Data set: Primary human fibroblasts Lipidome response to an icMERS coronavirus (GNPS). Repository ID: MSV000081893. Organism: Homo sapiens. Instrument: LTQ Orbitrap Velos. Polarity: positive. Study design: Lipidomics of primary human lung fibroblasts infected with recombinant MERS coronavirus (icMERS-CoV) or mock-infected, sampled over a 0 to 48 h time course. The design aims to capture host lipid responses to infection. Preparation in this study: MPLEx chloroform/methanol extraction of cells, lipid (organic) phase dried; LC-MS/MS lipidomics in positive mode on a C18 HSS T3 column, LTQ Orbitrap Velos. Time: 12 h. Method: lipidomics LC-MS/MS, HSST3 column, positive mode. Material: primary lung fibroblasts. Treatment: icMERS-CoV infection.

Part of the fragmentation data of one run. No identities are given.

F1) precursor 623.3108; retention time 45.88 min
(249.2751, 3)
(267.2483, 56)
(313.3885, 3)
(322.0260, 34)
(323.0422, 2)
(511.2914, 3)
(563.3172, 3)
(567.3771, 15)
(604.4151, 6)
(605.7132, 33)
(606.3701, 100)
(615.1038, 4)

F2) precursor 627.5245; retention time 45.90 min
(203.2612, 3)
(204.2283, 4)
(269.3055, 5)
(270.2311, 6)
(271.2932, 3)
(314.3789, 68)
(339.3487, 42)
(340.3293, 100)
(341.3044, 60)
(342.0995, 3)
(394.2325, 3)
(462.5408, 2)
(569.3397, 3)
(571.5198, 4)
(609.7043, 8)
(610.6008, 4)
(618.6585, 2)

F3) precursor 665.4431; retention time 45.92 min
(327.2982, 9)
(383.2690, 12)
(417.3723, 12)
(491.5314, 13)
(540.5850, 25)
(541.6305, 100)
(571.5304, 9)
(591.6307, 26)
(605.5494, 38)
(607.4917, 68)
(608.5279, 13)
(609.5188, 59)
(629.5406, 21)
(630.6573, 37)
(633.7300, 19)
(646.7836, 12)
(647.6016, 94)
(648.6037, 37)

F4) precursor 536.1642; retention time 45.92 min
(147.0648, 3)
(149.0443, 49)
(167.0548, 14)
(221.0833, 10)
(223.0626, 9)
(225.0421, 3)
(239.0938, 7)
(281.0501, 56)
(299.0607, 100)
(326.9637, 4)
(341.0168, 7)
(344.9749, 20)
(355.0679, 2)
(359.0272, 15)
(415.0350, 43)
(503.1065, 3)

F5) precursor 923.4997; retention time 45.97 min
(95.0854, 5)
(227.1992, 15)
(280.9720, 13)
(298.9921, 100)
(321.2089, 9)
(339.2883, 51)
(343.1933, 73)
(361.2713, 7)
(369.2089, 6)
(399.2193, 9)
(457.2007, 9)
(475.2113, 13)
(479.1857, 8)
(625.5173, 22)
(637.2648, 6)
(659.2455, 5)
(779.4492, 8)
(923.4922, 36)

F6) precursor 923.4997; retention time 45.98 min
(299.0274, 36)
(339.4034, 4)
(343.2357, 17)
(399.2342, 4)
(457.2697, 7)
(479.2693, 7)
(545.3152, 4)
(565.4961, 2)
(567.3467, 7)
(585.3406, 7)
(619.4456, 8)
(625.6758, 6)
(641.3768, 7)
(663.6091, 100)
(681.6287, 12)
(779.5978, 4)
(905.6394, 6)

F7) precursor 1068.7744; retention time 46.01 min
(99.0438, 2)
(111.0436, 3)
(155.0697, 2)
(227.1995, 97)
(255.2307, 30)
(283.2621, 100)

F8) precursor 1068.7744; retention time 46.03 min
(227.1223, 30)
(255.2405, 14)
(283.2447, 100)
(309.2668, 3)
(327.3345, 2)
(415.4461, 4)
(487.4338, 2)
(1050.8654, 4)
(1051.9556, 17)

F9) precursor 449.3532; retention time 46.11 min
(85.0679, 20)
(86.1011, 9)
(99.0867, 19)
(100.0384, 7)
(141.0977, 76)
(142.1202, 63)
(143.0574, 13)
(149.0676, 5)
(289.2484, 47)
(290.2008, 100)
(291.1824, 98)
(307.3823, 5)
(308.3006, 20)
(309.2148, 27)
(389.4496, 4)
(391.4141, 11)
(393.3944, 4)
(431.4929, 39)

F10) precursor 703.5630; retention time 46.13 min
(184.0255, 100)
(185.0044, 29)
(186.0190, 11)
(643.5220, 3)
(684.7030, 4)
(685.7385, 18)
(686.6775, 3)

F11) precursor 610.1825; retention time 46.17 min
(104.1068, 2)
(149.0443, 16)
(167.0548, 5)
(184.0726, 5)
(221.0834, 26)
(225.0419, 3)
(239.0939, 17)
(266.9980, 3)
(281.0502, 12)
(285.0087, 29)
(299.0608, 21)
(344.9751, 5)
(355.0686, 100)
(400.9833, 10)
(415.0350, 10)
(418.9939, 8)

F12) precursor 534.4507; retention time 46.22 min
(306.2481, 6)
(308.3655, 5)
(324.3300, 6)
(366.3594, 6)
(447.4828, 15)
(461.4250, 14)
(474.5013, 7)
(476.5684, 18)
(478.4210, 5)
(479.3228, 19)
(488.3001, 5)
(490.4967, 8)
(498.5957, 9)
(499.5443, 6)
(506.7000, 5)
(516.4836, 100)
(517.4619, 30)
(518.3536, 9)

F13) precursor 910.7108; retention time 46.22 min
(203.0512, 2)
(255.2298, 2)
(265.0069, 5)
(266.0103, 2)
(283.0180, 100)
(283.2645, 2)
(284.0215, 43)
(285.0227, 54)
(286.0249, 6)
(339.2875, 5)
(340.2911, 7)
(341.2943, 4)
(626.5093, 3)
(627.5232, 5)
(628.5253, 12)
(648.5024, 7)
(649.5096, 6)
(650.5078, 11)

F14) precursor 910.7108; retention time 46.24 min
(283.0169, 16)
(284.0427, 7)
(285.0835, 12)
(626.7692, 3)
(627.7760, 6)
(628.7317, 8)
(647.7207, 11)
(648.7032, 44)
(649.6329, 42)
(650.6335, 100)
(651.6978, 8)
(668.6277, 3)
(716.8031, 3)
(850.8944, 3)
(851.6591, 2)
(875.8236, 2)
(892.9120, 5)
(893.7283, 5)

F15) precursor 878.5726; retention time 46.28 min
(287.0831, 20)
(307.3438, 13)
(554.6073, 13)
(578.3320, 14)
(586.2320, 13)
(664.8391, 21)
(693.7313, 20)
(723.8800, 11)
(762.8015, 18)
(775.5057, 11)
(791.6759, 100)
(792.6750, 17)
(794.0164, 13)
(802.8484, 20)
(832.8110, 12)
(835.7323, 18)
(860.9612, 44)
(861.9022, 39)

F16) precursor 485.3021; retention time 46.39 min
(106.8943, 22)
(109.1009, 28)
(135.0796, 33)
(149.0592, 100)
(191.1792, 21)
(197.2184, 20)
(206.2344, 19)
(233.1194, 31)
(248.8522, 19)
(266.2386, 25)
(466.4974, 58)

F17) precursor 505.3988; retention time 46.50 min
(137.0398, 7)
(180.0642, 5)
(198.1758, 5)
(252.0655, 5)
(352.2470, 5)
(401.1297, 6)
(409.4235, 5)
(415.0179, 15)
(417.4715, 6)
(428.3400, 11)
(431.2144, 5)
(447.4295, 13)
(459.3809, 15)
(460.2726, 9)
(477.4650, 8)
(487.3988, 100)
(488.5309, 11)
(496.9683, 8)

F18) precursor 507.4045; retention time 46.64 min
(225.0549, 6)
(253.1230, 3)
(281.2200, 3)
(331.2774, 2)
(351.4065, 2)
(405.3297, 4)
(433.4570, 5)
(447.4757, 11)
(448.4744, 17)
(451.3754, 6)
(461.3816, 7)
(462.3971, 3)
(471.5627, 9)
(472.3392, 2)
(477.5077, 4)
(489.5097, 100)
(490.4815, 5)
(498.3355, 2)

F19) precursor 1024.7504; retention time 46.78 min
(99.0439, 2)
(111.0438, 3)
(155.0697, 2)
(227.1998, 95)
(255.2310, 63)
(283.2625, 100)

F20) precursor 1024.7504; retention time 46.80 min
(227.2487, 42)
(255.2307, 43)
(283.2943, 100)
(415.3395, 3)
(487.4296, 3)
(543.4980, 3)
(1007.1158, 3)
(1007.8973, 16)

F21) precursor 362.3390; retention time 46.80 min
(95.0849, 15)
(97.0648, 8)
(106.8987, 12)
(109.1011, 16)
(111.1209, 6)
(123.1162, 12)
(124.1217, 7)
(138.8991, 8)
(153.8389, 7)
(158.1521, 7)
(187.1763, 6)
(201.0599, 7)
(248.9514, 7)
(281.7779, 8)
(314.9482, 6)
(344.2254, 7)
(362.3364, 100)

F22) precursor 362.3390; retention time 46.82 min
(97.1193, 9)
(109.1281, 9)
(113.1299, 16)
(181.0222, 14)
(208.1172, 11)
(232.2256, 12)
(266.2246, 9)
(295.2880, 11)
(302.2881, 10)
(303.3539, 10)
(304.2737, 8)
(307.2627, 12)
(316.3416, 12)
(317.3528, 10)
(327.3122, 12)
(344.2641, 72)
(345.2244, 100)
(346.0897, 18)

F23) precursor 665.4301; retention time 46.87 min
(146.9813, 29)
(149.0594, 4)
(184.0725, 8)
(185.0738, 3)
(417.4213, 3)
(419.3980, 6)
(433.4132, 3)
(479.2336, 5)
(497.2406, 11)
(501.4822, 3)
(535.2960, 11)
(540.4730, 25)
(541.4758, 100)
(552.2869, 4)
(553.3011, 14)
(591.3579, 21)
(609.3622, 8)
(647.4196, 31)

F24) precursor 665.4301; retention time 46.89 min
(540.5870, 6)
(541.5712, 11)
(553.4020, 2)
(591.4667, 10)
(609.4183, 38)
(647.5199, 100)
(648.5563, 3)

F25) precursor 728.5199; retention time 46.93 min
(184.0558, 100)
(667.5792, 2)
(668.5730, 18)
(669.5745, 13)
(670.6066, 3)
(710.0555, 4)
(710.8783, 4)
(711.6780, 9)

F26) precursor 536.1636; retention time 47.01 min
(149.0443, 49)
(167.0548, 15)
(221.0835, 9)
(223.0625, 9)
(225.0422, 4)
(239.0938, 6)
(281.0502, 56)
(299.0607, 100)
(326.9644, 4)
(341.0165, 7)
(344.9748, 20)
(355.0685, 3)
(359.0273, 17)
(415.0350, 42)
(503.1049, 2)

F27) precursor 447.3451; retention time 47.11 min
(85.0921, 9)
(99.0660, 9)
(141.0726, 55)
(148.9793, 4)
(289.0761, 100)
(307.1238, 21)

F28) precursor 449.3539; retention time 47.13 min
(85.0451, 12)
(86.0491, 8)
(99.0922, 14)
(100.1254, 8)
(141.0938, 60)
(142.0900, 45)
(143.0971, 10)
(149.0294, 6)
(289.1375, 45)
(290.1621, 94)
(291.1741, 100)
(307.2834, 8)
(308.2217, 15)
(309.2032, 24)
(379.4651, 4)
(391.3728, 11)
(413.4368, 5)
(431.4253, 54)

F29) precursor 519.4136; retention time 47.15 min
(281.2829, 4)
(363.2770, 5)
(393.3294, 4)
(407.4815, 5)
(418.4937, 8)
(419.4015, 10)
(431.5160, 4)
(459.4797, 8)
(461.5370, 6)
(463.3276, 74)
(464.4483, 3)
(473.5137, 5)
(474.6590, 56)
(477.4950, 3)
(487.5658, 7)
(501.5168, 100)
(502.4955, 13)
(503.3483, 8)

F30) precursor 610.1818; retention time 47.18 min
(149.0443, 15)
(167.0548, 5)
(221.0834, 25)
(225.0417, 3)
(239.0940, 16)
(266.9981, 3)
(281.0504, 12)
(285.0088, 27)
(299.0608, 21)
(344.9753, 5)
(355.0687, 100)
(400.9833, 11)
(415.0352, 10)
(418.9938, 7)
(489.0536, 2)

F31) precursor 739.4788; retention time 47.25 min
(184.0094, 18)
(185.0384, 3)
(256.2495, 4)
(503.2933, 2)
(556.5964, 5)
(679.5605, 3)
(680.5707, 100)
(681.5728, 3)
(721.6360, 7)

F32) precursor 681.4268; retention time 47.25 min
(184.0726, 56)
(185.0761, 21)
(186.0770, 15)
(439.2031, 4)
(457.1743, 10)
(479.2320, 6)
(481.2119, 10)
(495.2650, 13)
(513.2379, 100)
(535.2947, 20)
(537.2735, 30)
(540.4720, 7)
(569.3000, 81)
(591.3575, 27)
(593.3365, 17)
(625.3619, 23)
(647.4193, 16)
(681.4268, 4)

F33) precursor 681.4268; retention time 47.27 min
(569.3992, 15)
(591.4946, 3)
(625.4725, 100)
(647.5230, 10)

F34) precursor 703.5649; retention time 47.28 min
(184.0482, 100)
(185.1330, 21)
(186.0504, 8)
(629.6279, 2)
(643.7740, 6)
(645.3676, 11)
(646.4545, 4)
(647.4800, 2)
(667.7844, 2)
(670.6281, 3)
(671.5150, 7)
(685.5594, 20)
(686.6028, 7)

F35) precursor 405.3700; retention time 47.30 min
(149.0711, 2)
(293.2278, 100)
(294.2095, 11)
(349.4078, 2)
(363.3554, 4)
(369.4059, 2)
(387.3942, 21)
(388.3019, 4)

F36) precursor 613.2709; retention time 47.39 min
(239.2032, 32)
(327.3367, 11)
(340.1143, 20)
(355.1302, 5)
(356.1041, 10)
(357.0830, 13)
(358.1189, 11)
(580.1800, 2)
(594.8560, 7)
(596.2495, 100)

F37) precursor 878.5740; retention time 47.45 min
(287.0717, 12)
(309.3499, 13)
(612.8484, 17)
(623.5940, 19)
(695.6542, 11)
(728.6805, 15)
(777.7919, 18)
(791.6887, 100)
(792.7822, 19)
(793.7758, 23)
(818.8351, 17)
(819.7189, 28)
(843.7354, 21)
(844.9016, 16)
(846.7308, 12)
(848.3612, 23)
(860.7053, 47)
(861.8196, 22)

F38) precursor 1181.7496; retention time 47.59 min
(550.8703, 18)
(581.2773, 20)
(598.5109, 20)
(631.6263, 38)
(779.3093, 17)
(806.7437, 25)
(899.5691, 36)
(911.9303, 20)
(939.8844, 17)
(993.9906, 23)
(1061.6664, 17)
(1062.8940, 39)
(1065.1550, 17)
(1091.9884, 29)
(1095.0059, 58)
(1121.8695, 17)
(1137.9352, 18)
(1164.0049, 100)

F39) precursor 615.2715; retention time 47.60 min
(239.2574, 27)
(240.2326, 11)
(241.2166, 8)
(328.4016, 3)
(340.1345, 5)
(341.1043, 8)
(342.0756, 13)
(358.1961, 2)
(415.3278, 3)
(557.5323, 2)
(596.6022, 11)
(597.6817, 42)
(598.3657, 100)
(607.0607, 2)

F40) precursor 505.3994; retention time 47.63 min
(169.1873, 4)
(238.0976, 5)
(405.4978, 5)
(407.4654, 5)
(417.3669, 10)
(419.3812, 5)
(445.4342, 13)
(447.4225, 9)
(448.2940, 6)
(459.3020, 7)
(460.5022, 7)
(463.5389, 5)
(469.6696, 11)
(473.5261, 12)
(477.5782, 7)
(487.5240, 100)
(488.3788, 16)
(497.2910, 9)

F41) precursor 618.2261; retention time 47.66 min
(415.3931, 6)
(520.6838, 14)
(530.5931, 8)
(533.4121, 13)
(540.1124, 6)
(544.5490, 12)
(557.8270, 7)
(559.6025, 19)
(560.5543, 14)
(571.7596, 5)
(581.8112, 13)
(583.4936, 6)
(586.6518, 10)
(587.5673, 8)
(599.7145, 63)
(600.5839, 100)
(601.5264, 39)
(609.1379, 7)

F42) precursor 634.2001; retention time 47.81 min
(184.0740, 4)
(335.1999, 4)
(450.8500, 11)
(451.4645, 10)
(501.4656, 3)
(520.6070, 4)
(532.6044, 5)
(546.5927, 8)
(552.9006, 5)
(573.6664, 10)
(574.6685, 7)
(576.6609, 4)
(588.6877, 3)
(602.7166, 4)
(615.6823, 20)
(616.6021, 45)
(617.5161, 100)
(618.4570, 4)

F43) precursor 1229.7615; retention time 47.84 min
(759.4764, 19)
(827.7567, 16)
(856.9601, 28)
(860.8883, 16)
(867.7294, 27)
(883.8241, 18)
(915.9661, 21)
(916.7605, 27)
(938.9255, 100)
(943.9006, 25)
(969.1575, 44)
(981.9136, 23)
(1044.4061, 19)
(1067.4883, 30)
(1127.9945, 20)
(1155.2242, 26)
(1187.8004, 18)
(1212.1151, 79)

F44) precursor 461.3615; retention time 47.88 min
(83.1044, 6)
(85.0527, 21)
(99.0919, 30)
(113.1339, 3)
(141.1511, 73)
(148.9843, 7)
(155.1042, 47)
(167.0318, 4)
(287.2787, 3)
(289.1237, 100)
(303.1394, 63)
(307.2213, 51)
(321.2465, 52)
(443.5124, 11)

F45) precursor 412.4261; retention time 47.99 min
(95.0855, 4)
(97.1013, 5)
(99.0799, 3)
(109.1008, 4)
(123.1174, 4)
(171.0046, 6)
(189.0151, 21)
(229.8958, 3)
(259.7189, 3)
(261.1279, 3)
(301.1402, 100)
(326.3415, 6)
(334.6843, 3)
(338.3791, 6)
(342.2971, 5)
(352.3911, 5)
(366.3728, 7)
(394.4033, 27)

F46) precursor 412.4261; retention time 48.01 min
(299.3297, 6)
(301.2165, 43)
(310.3719, 5)
(323.3825, 5)
(325.2502, 4)
(326.3454, 4)
(337.3206, 5)
(338.3911, 12)
(342.3422, 26)
(351.3721, 5)
(353.3214, 4)
(354.3383, 6)
(356.3624, 6)
(367.4073, 5)
(376.3609, 6)
(377.4041, 40)
(394.4177, 100)
(395.3400, 80)

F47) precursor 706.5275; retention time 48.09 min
(184.0725, 100)
(185.0762, 25)
(186.0769, 10)

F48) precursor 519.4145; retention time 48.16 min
(207.2061, 4)
(281.3406, 6)
(407.1469, 3)
(457.4615, 3)
(459.4677, 12)
(460.3196, 4)
(461.5533, 11)
(463.4573, 6)
(473.5760, 5)
(474.7939, 5)
(475.4797, 4)
(483.5313, 8)
(487.5575, 8)
(491.7082, 3)
(501.4708, 100)
(502.4452, 20)
(503.1818, 6)
(510.5397, 4)

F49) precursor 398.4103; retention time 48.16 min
(97.1009, 7)
(194.0328, 4)
(213.0522, 9)
(239.1484, 4)
(260.9534, 5)
(293.9690, 6)
(324.3611, 7)
(352.3599, 5)
(368.3876, 18)
(370.4030, 100)
(380.3872, 59)

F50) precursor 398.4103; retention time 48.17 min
(127.1437, 5)
(199.1730, 7)
(268.3291, 2)
(272.3420, 3)
(299.0995, 49)
(300.2724, 6)
(314.3766, 3)
(321.3084, 2)
(337.3068, 3)
(339.3293, 5)
(340.2839, 4)
(363.2973, 5)
(366.6507, 2)
(380.4429, 100)
(381.4178, 36)

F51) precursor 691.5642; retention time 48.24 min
(184.0726, 100)
(185.0761, 27)
(186.0769, 12)

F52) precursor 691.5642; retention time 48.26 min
(184.0655, 100)
(185.0341, 33)
(186.0397, 16)
(567.5341, 4)
(672.7710, 4)
(673.7026, 21)
(674.7674, 2)

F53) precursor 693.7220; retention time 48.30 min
(184.0238, 14)
(185.0008, 3)
(340.3920, 21)
(354.4306, 100)
(569.5579, 5)
(675.6266, 6)
(676.6428, 3)

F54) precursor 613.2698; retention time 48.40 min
(203.1461, 3)
(239.2220, 16)
(269.2450, 8)
(327.3173, 100)
(328.3054, 3)
(340.0280, 8)
(355.0900, 5)
(356.0977, 8)
(357.1586, 10)
(358.1424, 11)
(594.7733, 5)
(596.1720, 48)

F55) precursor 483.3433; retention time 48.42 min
(267.3028, 19)
(329.1816, 26)
(343.3349, 21)
(409.3788, 8)
(422.4547, 14)
(423.4436, 36)
(425.4108, 10)
(441.3582, 9)
(447.2361, 14)
(448.4293, 8)
(451.4487, 7)
(464.4733, 41)
(465.4963, 100)
(466.4726, 75)
(474.9753, 23)

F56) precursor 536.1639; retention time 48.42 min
(147.0651, 2)
(149.0444, 50)
(167.0549, 15)
(221.0836, 10)
(223.0629, 9)
(225.0424, 4)
(239.0941, 6)
(281.0504, 57)
(299.0610, 100)
(326.9646, 4)
(341.0168, 8)
(344.9752, 21)
(355.0683, 2)
(359.0276, 16)
(415.0353, 44)
(503.1053, 3)

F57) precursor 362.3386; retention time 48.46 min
(113.0735, 8)
(180.1171, 5)
(232.2306, 7)
(235.0913, 8)
(274.2733, 9)
(281.1759, 5)
(299.2707, 8)
(307.2036, 19)
(317.2097, 5)
(319.3436, 7)
(320.3178, 8)
(327.1790, 19)
(340.2751, 10)
(344.3568, 90)
(345.2322, 100)
(347.3503, 7)
(353.2152, 6)
(353.9573, 16)

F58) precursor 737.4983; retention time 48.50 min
(95.0855, 2)
(109.1009, 2)
(171.1370, 7)
(172.1402, 2)
(184.0726, 100)
(185.0764, 14)
(227.1993, 3)
(255.2310, 4)
(309.2771, 3)
(311.2945, 7)
(312.2964, 5)
(455.1713, 2)
(596.4734, 24)

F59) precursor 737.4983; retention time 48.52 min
(184.0873, 11)
(227.2477, 3)
(255.3231, 3)
(595.5657, 11)
(596.5978, 100)
(597.6134, 4)
(639.6817, 2)
(677.8378, 4)
(678.7100, 4)
(679.6053, 3)
(718.9327, 3)
(719.7477, 7)
(720.7612, 2)

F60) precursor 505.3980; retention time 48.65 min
(195.2087, 4)
(221.2359, 6)
(271.1923, 5)
(281.2035, 5)
(283.2416, 6)
(324.3910, 4)
(405.4276, 5)
(417.3239, 4)
(445.2886, 10)
(447.4725, 17)
(448.5023, 5)
(449.4319, 16)
(461.4639, 4)
(473.5544, 5)
(475.7258, 6)
(487.4676, 100)
(488.4044, 16)
(496.9929, 9)

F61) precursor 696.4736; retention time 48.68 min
(193.1578, 9)
(221.1527, 42)
(222.1564, 20)
(262.2518, 100)
(307.1084, 9)
(311.2947, 13)
(363.1701, 49)
(364.1737, 48)
(419.2319, 19)
(420.2356, 23)
(527.2543, 13)
(528.2565, 35)
(536.2980, 12)
(556.3226, 8)
(583.3151, 8)
(584.3199, 32)
(592.3661, 10)
(640.3773, 18)

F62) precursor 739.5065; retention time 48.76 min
(146.9807, 3)
(155.0101, 4)
(162.9548, 5)
(184.0726, 100)
(185.0758, 14)
(211.0364, 2)
(556.4376, 5)
(568.3279, 4)
(598.4885, 5)
(608.6652, 4)
(624.3870, 6)
(680.4412, 10)

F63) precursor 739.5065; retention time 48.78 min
(184.1479, 19)
(185.1074, 3)
(555.7197, 4)
(556.6382, 8)
(597.6313, 3)
(598.7074, 32)
(603.7078, 6)
(608.8537, 4)
(635.2530, 4)
(663.6100, 8)
(665.7128, 4)
(679.6034, 51)
(680.5824, 100)
(681.7458, 9)
(695.7393, 4)
(704.2687, 4)
(707.6500, 4)
(721.7673, 21)

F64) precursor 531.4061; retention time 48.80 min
(111.0509, 6)
(125.1370, 2)
(167.1875, 4)
(185.1541, 3)
(273.1725, 42)
(291.1880, 33)
(345.2149, 100)
(345.8708, 3)
(475.3821, 5)
(513.4374, 63)

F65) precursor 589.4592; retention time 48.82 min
(245.2838, 4)
(307.3728, 5)
(313.3631, 6)
(353.3260, 8)
(459.4980, 6)
(477.4202, 5)
(501.5686, 5)
(513.5847, 5)
(515.5367, 10)
(529.5576, 13)
(531.6218, 47)
(533.6634, 6)
(543.7402, 6)
(553.1429, 5)
(553.7616, 4)
(557.6357, 8)
(571.5804, 100)
(572.5947, 13)

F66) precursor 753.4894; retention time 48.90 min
(146.9811, 97)
(147.9844, 4)
(184.0726, 12)
(439.2209, 2)
(547.4702, 11)
(548.4728, 32)
(569.4517, 29)
(570.4552, 100)
(693.4418, 14)
(694.4465, 68)

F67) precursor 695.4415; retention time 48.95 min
(146.9809, 7)
(184.0726, 60)
(185.0763, 18)
(186.0773, 12)
(193.1578, 12)
(221.1525, 56)
(227.1995, 10)
(228.2029, 10)
(255.2306, 8)
(256.2343, 11)
(281.2467, 8)
(307.1080, 24)
(309.2776, 7)
(363.1703, 100)
(419.2324, 29)
(499.2600, 8)
(527.2521, 8)
(555.3210, 7)

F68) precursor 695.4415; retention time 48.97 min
(184.0794, 4)
(336.3420, 3)
(337.3156, 2)
(363.2247, 7)
(419.2836, 24)
(475.3409, 27)
(565.4089, 3)
(570.6204, 3)
(571.6055, 3)
(583.4584, 6)
(593.4833, 3)
(611.4986, 3)
(621.4717, 7)
(639.4480, 61)
(640.0520, 2)
(647.5444, 100)
(661.5706, 4)
(677.5859, 13)

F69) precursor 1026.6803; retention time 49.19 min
(255.3099, 47)
(283.2826, 19)
(520.7303, 15)
(521.6456, 26)
(522.7098, 16)
(539.6886, 19)
(547.0074, 14)
(747.8115, 16)
(863.7511, 18)
(864.7810, 19)
(876.7279, 32)
(881.5387, 18)
(898.6833, 15)
(982.6338, 17)
(994.7942, 19)
(1002.1395, 13)
(1008.8301, 100)
(1009.9230, 39)

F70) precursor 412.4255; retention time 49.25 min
(225.1746, 2)
(282.2950, 4)
(301.0229, 39)
(301.6962, 3)
(325.3115, 3)
(351.4214, 3)
(352.3058, 4)
(354.4395, 5)
(356.3705, 4)
(366.3992, 3)
(370.3666, 3)
(376.3670, 8)
(377.3289, 8)
(382.4249, 3)
(394.4695, 100)
(395.4027, 20)

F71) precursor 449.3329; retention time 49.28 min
(100.1093, 5)
(141.1201, 49)
(142.1220, 41)
(143.1635, 5)
(289.2879, 29)
(290.2255, 69)
(291.2588, 62)
(307.3568, 6)
(308.2816, 23)
(309.2506, 18)
(333.3727, 6)
(361.2822, 8)
(389.4590, 7)
(391.4796, 18)
(413.4604, 12)
(430.7545, 9)
(431.5158, 100)
(433.3046, 13)

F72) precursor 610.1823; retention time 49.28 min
(149.0443, 16)
(167.0548, 4)
(221.0835, 26)
(225.0420, 2)
(239.0939, 16)
(266.9981, 3)
(281.0502, 13)
(285.0088, 29)
(299.0608, 22)
(344.9752, 5)
(355.0687, 100)
(400.9834, 11)
(415.0352, 10)
(418.9940, 7)
(489.0541, 2)

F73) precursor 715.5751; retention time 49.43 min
(184.0216, 100)
(531.6619, 3)
(655.5348, 24)
(656.5353, 17)
(657.5104, 3)
(669.4657, 3)
(697.6859, 18)

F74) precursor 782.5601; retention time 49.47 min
(184.0023, 100)
(184.9853, 23)
(185.9903, 10)
(207.9734, 2)
(575.6511, 2)
(597.6298, 4)
(599.6278, 4)
(641.7328, 7)
(695.6229, 5)
(722.6680, 3)
(723.5947, 22)
(724.7086, 3)
(764.8210, 6)
